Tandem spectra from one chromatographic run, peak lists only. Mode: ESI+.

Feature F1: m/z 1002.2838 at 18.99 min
[
967.3404 <100>
431.0994 <38>
966.6343 <37>
505.1675 <30>
430.1486 <21>
357.0581 <18>
429.1394 <18>
506.1449 <18>
432.1492 <17>
355.0320 <16>
965.6802 <15>
373.1029 <15>
281.0628 <15>
504.1931 <14>
356.0811 <14>
507.1346 <12>
447.0739 <12>
343.0026 <11>
]

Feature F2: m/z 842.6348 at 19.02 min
[
659.5001 <100>
184.0732 <61>
146.9817 <38>
637.5184 <15>
783.4944 <9>
513.2382 <5>
]

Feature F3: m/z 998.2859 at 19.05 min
[
355.0699 <100>
341.0175 <67>
281.0512 <47>
266.9986 <32>
285.0096 <30>
359.0288 <25>
299.0616 <15>
149.0448 <15>
223.0640 <14>
225.0426 <12>
429.0870 <11>
147.0656 <11>
415.0378 <8>
221.0848 <7>
207.0320 <7>
324.9884 <5>
675.1739 <4>
637.4548 <3>
]

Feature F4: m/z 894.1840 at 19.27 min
[
668.9557 <100>
149.0448 <66>
594.9349 <65>
221.0844 <49>
534.9698 <43>
460.9513 <34>
147.0657 <32>
184.0731 <30>
400.9845 <21>
281.0503 <19>
225.0430 <13>
239.0940 <10>
299.0621 <9>
608.9916 <8>
326.9660 <8>
683.0093 <7>
341.0170 <7>
475.0044 <5>
]

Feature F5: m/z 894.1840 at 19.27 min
[
859.0966 <100>
877.0345 <63>
845.0137 <38>
861.1084 <14>
808.6544 <14>
786.9461 <10>
757.0036 <10>
771.0370 <9>
857.8909 <4>
875.5787 <3>
]

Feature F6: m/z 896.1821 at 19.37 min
[
879.0745 <100>
789.1406 <43>
773.1204 <30>
861.1287 <16>
847.1685 <13>
877.7350 <10>
788.2248 <10>
772.1638 <5>
787.2589 <5>
879.8272 <5>
863.2468 <4>
]

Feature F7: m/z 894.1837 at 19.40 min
[
877.1045 <100>
787.0006 <71>
771.0063 <38>
876.5014 <32>
845.0607 <15>
859.0983 <14>
875.6335 <10>
877.7794 <8>
808.6229 <7>
861.1942 <4>
]

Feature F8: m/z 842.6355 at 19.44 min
[
784.6581 <100>
783.5748 <70>
782.6296 <23>
184.0289 <20>
659.6855 <4>
]

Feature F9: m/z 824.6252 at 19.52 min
[
765.6324 <100>
766.6718 <64>
184.0479 <35>
764.8705 <11>
641.4817 <8>
806.6668 <7>
185.1752 <5>
807.5798 <5>
700.7209 <4>
478.3309 <4>
462.4624 <3>
]

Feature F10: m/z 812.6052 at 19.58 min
[
184.0518 <100>
185.0328 <23>
769.5298 <7>
186.0350 <6>
753.5394 <3>
]

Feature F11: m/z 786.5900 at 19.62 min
[
184.0355 <100>
184.9863 <29>
743.4138 <20>
786.5782 <18>
662.5684 <11>
185.9825 <9>
367.1279 <4>
]

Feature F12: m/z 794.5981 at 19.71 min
[
184.0735 <100>
611.5010 <23>
185.0770 <16>
146.9820 <14>
735.4944 <13>
589.5201 <7>
186.0777 <5>
612.5049 <5>
736.4976 <3>
]

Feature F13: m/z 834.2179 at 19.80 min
[
774.5440 <100>
184.0307 <57>
775.5103 <29>
650.4980 <17>
773.5510 <9>
817.0743 <9>
651.5888 <7>
]

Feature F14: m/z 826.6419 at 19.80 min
[
767.5267 <100>
184.0238 <42>
768.6456 <32>
464.2952 <15>
766.6830 <14>
808.6562 <10>
791.7574 <7>
806.5161 <5>
643.5140 <4>
544.5103 <4>
687.3534 <4>
742.3605 <4>
]

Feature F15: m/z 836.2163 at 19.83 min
[
819.0987 <100>
184.0777 <85>
776.5620 <12>
713.0644 <9>
777.7106 <8>
729.2354 <7>
801.1099 <5>
803.2249 <5>
787.2505 <5>
185.0750 <4>
653.4943 <4>
699.1131 <4>
652.4139 <4>
]

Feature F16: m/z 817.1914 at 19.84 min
[
757.5129 <100>
633.5209 <88>
146.9816 <58>
611.5393 <30>
184.0734 <12>
97.1008 <7>
111.1167 <4>
]

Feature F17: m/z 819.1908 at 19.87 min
[
759.5960 <100>
184.0103 <23>
760.5678 <18>
758.6322 <16>
713.1550 <12>
729.2056 <6>
787.2278 <5>
801.2375 <4>
635.5502 <3>
699.1627 <3>
]

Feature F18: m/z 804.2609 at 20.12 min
[
755.1666 <100>
237.0749 <20>
754.5349 <14>
533.0804 <3>
]

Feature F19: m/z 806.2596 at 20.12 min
[
237.0791 <100>
238.0797 <27>
239.0757 <27>
184.0733 <13>
311.0977 <6>
313.0958 <3>
163.0606 <3>
]

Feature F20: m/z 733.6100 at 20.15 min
[
184.1134 <100>
185.0483 <17>
714.6724 <15>
715.6447 <4>
]

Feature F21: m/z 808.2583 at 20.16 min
[
184.0731 <100>
237.0790 <79>
239.0758 <55>
238.0797 <35>
240.0771 <9>
185.0767 <7>
241.0719 <5>
311.0944 <4>
124.9993 <3>
]

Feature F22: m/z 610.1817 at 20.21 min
[
355.0703 <100>
221.0845 <35>
281.0513 <25>
285.0098 <17>
400.9850 <17>
266.9993 <16>
149.0450 <13>
415.0370 <10>
299.0620 <10>
147.0658 <7>
239.0952 <6>
356.0706 <5>
326.9662 <4>
418.9953 <3>
]

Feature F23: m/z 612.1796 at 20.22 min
[
357.0678 <100>
355.0703 <62>
221.0844 <49>
356.0707 <40>
402.9828 <28>
281.0512 <27>
149.0449 <26>
285.0096 <25>
266.9991 <25>
283.0485 <23>
223.0808 <20>
287.0067 <20>
268.9962 <17>
147.0657 <14>
417.0348 <13>
222.0848 <13>
282.0516 <12>
299.0618 <12>
]

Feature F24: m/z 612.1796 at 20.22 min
[
357.0429 <100>
355.1644 <68>
356.1384 <53>
579.1690 <9>
373.1047 <5>
221.1202 <5>
281.0636 <5>
595.1736 <5>
283.0729 <4>
371.0903 <3>
]

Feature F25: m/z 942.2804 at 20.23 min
[
893.1298 <100>
431.0771 <51>
357.0255 <26>
907.2643 <24>
430.1382 <20>
429.0271 <19>
432.0508 <18>
355.1773 <16>
358.0873 <13>
433.0477 <13>
355.9991 <10>
447.1773 <8>
505.2060 <8>
891.5517 <7>
341.0201 <6>
373.1117 <6>
342.9670 <6>
653.1212 <5>
]

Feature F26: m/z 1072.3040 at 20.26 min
[
1037.3536 <100>
355.0672 <95>
429.2091 <65>
281.1046 <50>
503.1714 <44>
1036.6368 <41>
371.2106 <39>
1035.8038 <39>
341.1353 <28>
725.2819 <23>
445.1707 <17>
814.6212 <11>
1021.2334 <10>
577.1036 <8>
812.2133 <7>
268.8002 <6>
325.0762 <5>
251.0424 <5>
]

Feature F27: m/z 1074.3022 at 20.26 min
[
1039.1517 <100>
503.2006 <28>
355.0595 <27>
798.0167 <18>
341.9583 <14>
371.4122 <14>
357.1571 <13>
505.4758 <12>
267.2200 <11>
429.0218 <11>
447.1868 <10>
817.0991 <9>
504.8679 <9>
374.0899 <9>
431.0327 <9>
269.0382 <8>
299.1206 <7>
1037.9713 <7>
]

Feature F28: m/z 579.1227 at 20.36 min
[
221.1307 <100>
357.1660 <87>
491.0776 <64>
354.9988 <57>
417.0099 <57>
301.1935 <47>
281.1193 <45>
356.0854 <39>
415.1573 <31>
223.0517 <30>
283.0850 <27>
561.6967 <22>
560.8762 <21>
562.5398 <21>
416.2277 <17>
222.1527 <14>
297.1610 <13>
266.2487 <12>
]

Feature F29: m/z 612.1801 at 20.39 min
[
357.0247 <100>
355.0300 <58>
356.0548 <32>
579.0440 <9>
373.0418 <7>
595.1564 <6>
221.0570 <5>
282.9943 <4>
357.6636 <3>
280.9954 <3>
]

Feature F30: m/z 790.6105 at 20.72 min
[
184.0734 <100>
186.0777 <44>
185.0769 <42>
187.0813 <9>
124.9998 <4>
]

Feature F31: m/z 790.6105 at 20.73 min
[
184.0204 <100>
185.0296 <49>
186.0554 <47>
187.0383 <9>
]

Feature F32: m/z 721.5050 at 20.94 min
[
184.0732 <100>
185.0767 <25>
186.0772 <16>
280.2998 <10>
281.3025 <7>
]

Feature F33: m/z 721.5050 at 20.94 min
[
184.0532 <100>
280.2750 <19>
185.0927 <18>
186.0461 <11>
597.6069 <9>
663.4832 <5>
596.6688 <4>
479.4481 <4>
]

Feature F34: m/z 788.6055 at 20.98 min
[
184.0603 <100>
185.0081 <23>
186.0169 <9>
745.5828 <6>
]

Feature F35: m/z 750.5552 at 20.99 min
[
184.0733 <100>
185.0770 <22>
361.2737 <12>
390.2766 <12>
186.0777 <8>
146.9817 <7>
359.2579 <7>
392.2921 <3>
]

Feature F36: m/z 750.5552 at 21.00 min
[
390.2816 <100>
184.0119 <79>
392.2700 <46>
625.5124 <44>
626.5565 <31>
732.5635 <18>
185.0289 <14>
359.2387 <11>
361.2747 <11>
707.5090 <9>
609.5779 <6>
364.3419 <5>
706.5935 <4>
186.1002 <4>
387.3625 <3>
]

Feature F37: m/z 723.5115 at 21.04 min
[
184.0735 <100>
186.0775 <54>
185.0767 <48>
603.5345 <47>
625.5160 <38>
146.9816 <33>
120.9653 <11>
187.0829 <10>
133.0867 <9>
599.5582 <8>
551.3206 <7>
173.0902 <6>
285.9509 <6>
549.2062 <6>
553.2642 <6>
415.7799 <6>
208.8105 <5>
673.5063 <5>
]

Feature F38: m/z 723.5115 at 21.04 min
[
625.5620 <100>
599.5419 <33>
705.5696 <21>
598.5870 <15>
706.6000 <12>
603.6010 <11>
184.0523 <9>
663.5873 <8>
664.5721 <7>
186.1274 <5>
185.1395 <4>
704.7026 <4>
626.2416 <3>
]

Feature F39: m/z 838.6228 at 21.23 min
[
184.0247 <100>
778.5537 <34>
185.0267 <13>
777.4822 <7>
779.6406 <5>
654.5630 <4>
]

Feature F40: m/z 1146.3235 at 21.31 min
[
1111.2145 <100>
429.0706 <54>
355.0978 <36>
503.1048 <20>
341.1119 <17>
1109.9048 <16>
577.1033 <11>
1095.2933 <9>
445.1305 <9>
280.9873 <8>
889.1915 <7>
325.0224 <5>
650.9819 <5>
267.0148 <5>
371.1771 <3>
]

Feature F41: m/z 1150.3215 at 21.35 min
[
1115.3938 <100>
430.1522 <36>
355.0258 <28>
429.1009 <24>
356.2445 <19>
893.3597 <17>
431.2953 <10>
1099.3832 <10>
372.1337 <9>
858.5922 <9>
843.8539 <8>
819.0362 <7>
844.8312 <7>
269.0739 <7>
446.0871 <6>
281.1400 <6>
506.2301 <6>
595.3997 <6>
]

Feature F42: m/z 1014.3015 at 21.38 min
[
355.0699 <100>
237.0791 <88>
341.0173 <65>
281.0509 <58>
357.0667 <48>
356.0703 <46>
266.9989 <40>
285.0096 <39>
359.0282 <30>
342.0180 <29>
149.0449 <28>
343.0154 <28>
299.0620 <24>
282.0506 <21>
238.0795 <21>
225.0431 <18>
223.0641 <17>
221.0847 <17>
]

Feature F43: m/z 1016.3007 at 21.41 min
[
967.1713 <100>
431.0325 <46>
966.3334 <42>
505.0588 <41>
981.1979 <32>
429.0242 <29>
430.0863 <27>
357.0511 <23>
432.0268 <22>
507.0173 <20>
355.0464 <19>
504.0550 <19>
280.9858 <18>
506.0866 <18>
965.5904 <17>
503.0546 <15>
432.9936 <15>
980.4056 <15>
]

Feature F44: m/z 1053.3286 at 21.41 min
[
965.0555 <100>
1034.2401 <65>
1022.6472 <39>
841.8850 <35>
1035.7167 <31>
747.2017 <30>
890.9863 <29>
995.3706 <29>
757.2184 <25>
831.2081 <25>
675.3746 <22>
975.3852 <22>
992.7866 <19>
475.0383 <18>
816.6102 <17>
974.2366 <17>
894.6376 <16>
953.4746 <16>
]

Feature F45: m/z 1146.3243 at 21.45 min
[
1112.0627 <100>
430.1891 <25>
355.1054 <20>
341.0341 <16>
1096.2198 <16>
429.0355 <12>
280.8530 <10>
1088.7734 <10>
881.0461 <9>
799.5081 <8>
341.8857 <8>
820.6216 <7>
1128.9535 <5>
818.5507 <5>
741.2075 <4>
270.1120 <3>
355.7698 <3>
371.0682 <3>
]

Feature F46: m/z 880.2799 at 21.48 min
[
237.0792 <100>
238.0799 <26>
239.0759 <21>
311.0981 <6>
163.0604 <5>
207.0687 <3>
]

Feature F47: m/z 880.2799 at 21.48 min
[
831.2101 <100>
830.4343 <22>
237.0401 <13>
829.6296 <5>
238.0193 <4>
239.0365 <4>
609.1175 <4>
]

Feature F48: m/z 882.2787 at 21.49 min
[
237.0792 <100>
239.0759 <55>
238.0799 <45>
240.0765 <11>
163.0607 <6>
311.0965 <4>
313.0950 <4>
241.0730 <4>
207.0683 <3>
]

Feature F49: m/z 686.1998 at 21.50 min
[
341.0178 <100>
343.0156 <87>
342.0182 <67>
221.0844 <62>
355.0702 <54>
357.0678 <46>
361.0261 <41>
359.0285 <41>
431.0871 <41>
356.0708 <36>
149.0449 <33>
225.0433 <29>
360.0289 <27>
429.0886 <22>
281.0513 <22>
147.0657 <21>
430.0896 <21>
207.0326 <20>
]

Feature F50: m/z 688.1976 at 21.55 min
[
431.1394 <100>
432.1066 <83>
433.0854 <62>
430.1758 <43>
357.1074 <23>
429.1804 <21>
343.0498 <13>
358.0870 <13>
356.1221 <10>
342.0735 <7>
359.0990 <7>
355.1041 <7>
344.0540 <6>
341.0603 <5>
345.0269 <4>
447.1828 <4>
]

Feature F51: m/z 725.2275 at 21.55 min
[
681.5568 <100>
682.5466 <53>
386.2436 <10>
707.3342 <6>
561.5792 <6>
601.6750 <5>
164.1321 <4>
602.5598 <4>
583.6970 <3>
]

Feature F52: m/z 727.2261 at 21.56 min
[
683.6873 <100>
390.3444 <35>
710.3369 <26>
391.4421 <22>
684.6049 <21>
667.5020 <20>
713.7175 <16>
387.2319 <13>
360.3581 <12>
493.5396 <10>
585.6637 <9>
691.7748 <7>
564.6798 <6>
546.5876 <6>
682.9374 <6>
253.1259 <5>
603.6170 <5>
547.5670 <5>
]

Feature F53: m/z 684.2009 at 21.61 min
[
341.0178 <100>
355.0702 <54>
359.0285 <44>
221.0844 <41>
429.0885 <33>
149.0449 <20>
281.0512 <19>
225.0431 <18>
400.9847 <15>
207.0325 <12>
285.0097 <12>
147.0656 <11>
266.9991 <11>
239.0951 <8>
299.0619 <8>
475.0028 <6>
223.0636 <6>
324.9869 <3>
]

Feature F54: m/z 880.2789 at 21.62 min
[
237.0792 <100>
238.0797 <25>
239.0760 <20>
311.0979 <5>
163.0605 <5>
223.0632 <4>
]

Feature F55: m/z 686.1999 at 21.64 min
[
341.0175 <100>
343.0157 <90>
342.0180 <67>
221.0842 <64>
355.0701 <54>
357.0677 <53>
359.0284 <45>
431.0867 <40>
361.0258 <40>
356.0701 <39>
149.0448 <36>
225.0431 <29>
360.0289 <28>
429.0878 <22>
430.0885 <21>
281.0510 <21>
207.0326 <20>
147.0656 <19>
]

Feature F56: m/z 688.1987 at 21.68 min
[
343.0155 <100>
357.0678 <47>
344.0154 <44>
342.0181 <41>
361.0260 <40>
221.0844 <37>
341.0175 <36>
345.0131 <35>
149.0449 <29>
431.0869 <27>
223.0808 <25>
358.0680 <25>
356.0703 <22>
433.0865 <20>
222.0850 <20>
362.0266 <19>
359.0606 <19>
432.0883 <18>
]

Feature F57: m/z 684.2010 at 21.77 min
[
341.0177 <100>
355.0701 <54>
359.0285 <44>
221.0844 <39>
429.0884 <32>
149.0448 <19>
225.0430 <17>
281.0511 <17>
400.9846 <15>
285.0096 <13>
207.0324 <12>
147.0656 <11>
266.9991 <10>
239.0951 <8>
299.0619 <7>
475.0029 <6>
223.0636 <5>
339.2896 <4>
]

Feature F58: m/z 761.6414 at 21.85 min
[
184.0638 <100>
184.9790 <17>
742.6223 <16>
743.6022 <4>
]

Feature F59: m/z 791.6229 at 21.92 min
[
184.0732 <100>
185.0767 <32>
186.0775 <23>
124.9996 <5>
]

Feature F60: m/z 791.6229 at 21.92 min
[
184.0125 <100>
185.0307 <35>
186.0208 <21>
761.8986 <4>
]

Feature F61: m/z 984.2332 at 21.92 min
[
355.0701 <100>
281.0513 <59>
356.0701 <51>
341.0201 <47>
285.0104 <46>
357.0645 <37>
266.9991 <31>
343.0161 <31>
299.0643 <29>
221.0824 <22>
342.0159 <22>
289.8021 <20>
147.0641 <19>
933.3325 <19>
101.9042 <18>
493.7984 <16>
527.3415 <16>
157.8978 <16>
]

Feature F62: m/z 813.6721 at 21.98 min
[
184.0681 <100>
185.0397 <19>
794.7359 <16>
795.6942 <14>
753.6096 <6>
186.0281 <4>
]

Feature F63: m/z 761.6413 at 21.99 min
[
184.0819 <100>
184.9993 <18>
742.6870 <16>
743.6667 <4>
]

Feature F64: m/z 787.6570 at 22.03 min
[
184.0352 <100>
185.0575 <28>
769.6395 <23>
186.0381 <8>
]

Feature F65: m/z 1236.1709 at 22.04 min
[
1188.0234 <100>
1202.0214 <72>
1099.9934 <46>
1204.0354 <26>
1114.1521 <20>
1187.2899 <15>
830.9034 <12>
1113.5217 <10>
831.8078 <9>
1220.1528 <8>
1025.9634 <8>
1203.4188 <7>
1098.9502 <6>
922.7286 <4>
1200.7408 <4>
1130.1034 <3>
]

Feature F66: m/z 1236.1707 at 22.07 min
[
1187.0591 <100>
1201.1398 <69>
1099.0239 <48>
1113.0852 <30>
1203.1537 <23>
830.8937 <13>
1025.0747 <10>
1219.1956 <8>
1218.4305 <5>
1011.0544 <5>
1202.2668 <4>
]

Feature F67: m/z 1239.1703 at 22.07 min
[
1190.1527 <100>
1204.0614 <87>
1102.0496 <50>
1206.1163 <32>
1116.1074 <31>
1189.4969 <26>
1222.2191 <14>
1205.3894 <9>
1101.1902 <8>
1115.0815 <7>
1028.1549 <6>
1132.0548 <5>
1026.9885 <4>
1014.0282 <4>
832.5521 <4>
831.5878 <4>
]

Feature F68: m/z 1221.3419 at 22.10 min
[
1187.2679 <100>
1186.6116 <77>
429.1964 <42>
354.9715 <30>
430.1435 <23>
340.9941 <21>
503.0396 <19>
504.1245 <19>
817.5825 <16>
431.1041 <14>
1184.7260 <13>
445.0373 <13>
281.0103 <12>
371.1272 <8>
282.1245 <7>
1171.0500 <7>
785.5635 <6>
505.1566 <6>
]

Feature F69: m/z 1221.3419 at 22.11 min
[
1186.3765 <100>
1185.6660 <72>
429.1638 <48>
355.0468 <24>
430.1865 <20>
503.2347 <18>
281.0826 <17>
356.1041 <14>
504.1996 <12>
1184.5665 <11>
266.8491 <9>
881.1427 <8>
445.1161 <7>
1170.4894 <7>
1169.8590 <7>
814.1405 <7>
340.9743 <6>
446.0195 <6>
]

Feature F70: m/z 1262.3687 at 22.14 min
[
1175.1246 <100>
1158.8535 <15>
1026.6351 <14>
626.3682 <12>
655.2714 <12>
837.7646 <11>
1101.0328 <10>
1028.3623 <6>
1087.0112 <6>
1130.0378 <5>
1245.7223 <4>
1173.3362 <4>
878.7574 <4>
565.2364 <4>
]

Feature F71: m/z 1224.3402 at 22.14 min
[
818.3260 <100>
1189.2958 <87>
923.5709 <28>
831.8779 <26>
1187.9152 <16>
817.7194 <16>
429.1100 <14>
431.1234 <13>
357.0689 <13>
355.0705 <11>
430.0134 <10>
356.1844 <9>
1170.4536 <9>
949.7955 <8>
819.2057 <8>
448.0448 <7>
726.9681 <6>
647.1214 <6>
]

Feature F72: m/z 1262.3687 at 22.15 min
[
1174.0234 <100>
1099.0195 <21>
1100.0393 <14>
1172.9568 <12>
1120.9362 <11>
1085.9043 <9>
1212.6405 <8>
960.2947 <7>
1171.8021 <6>
836.5554 <6>
891.3833 <6>
1026.2136 <5>
783.7356 <4>
810.5596 <4>
]

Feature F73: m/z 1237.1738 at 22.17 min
[
1189.1337 <100>
1130.9766 <79>
1203.1835 <47>
1115.1554 <37>
1101.1520 <34>
1205.0133 <27>
1221.2700 <22>
1188.2566 <12>
1027.1189 <8>
1114.2722 <7>
1220.5918 <6>
1100.1697 <4>
1129.2913 <4>
1202.0090 <3>
]

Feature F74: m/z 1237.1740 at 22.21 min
[
1188.0215 <100>
1130.0773 <60>
1114.0957 <44>
1100.0521 <41>
1204.0250 <34>
1202.1024 <33>
1129.4464 <25>
1220.0941 <23>
1026.0487 <10>
1113.2257 <7>
1219.4402 <6>
1098.9924 <5>
1201.0946 <4>
1202.8497 <4>
1012.0350 <3>
]

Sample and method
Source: Homo sapiens
Method: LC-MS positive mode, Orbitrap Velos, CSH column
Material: plasma
Extract: modified Folch chloroform/methanol
Title: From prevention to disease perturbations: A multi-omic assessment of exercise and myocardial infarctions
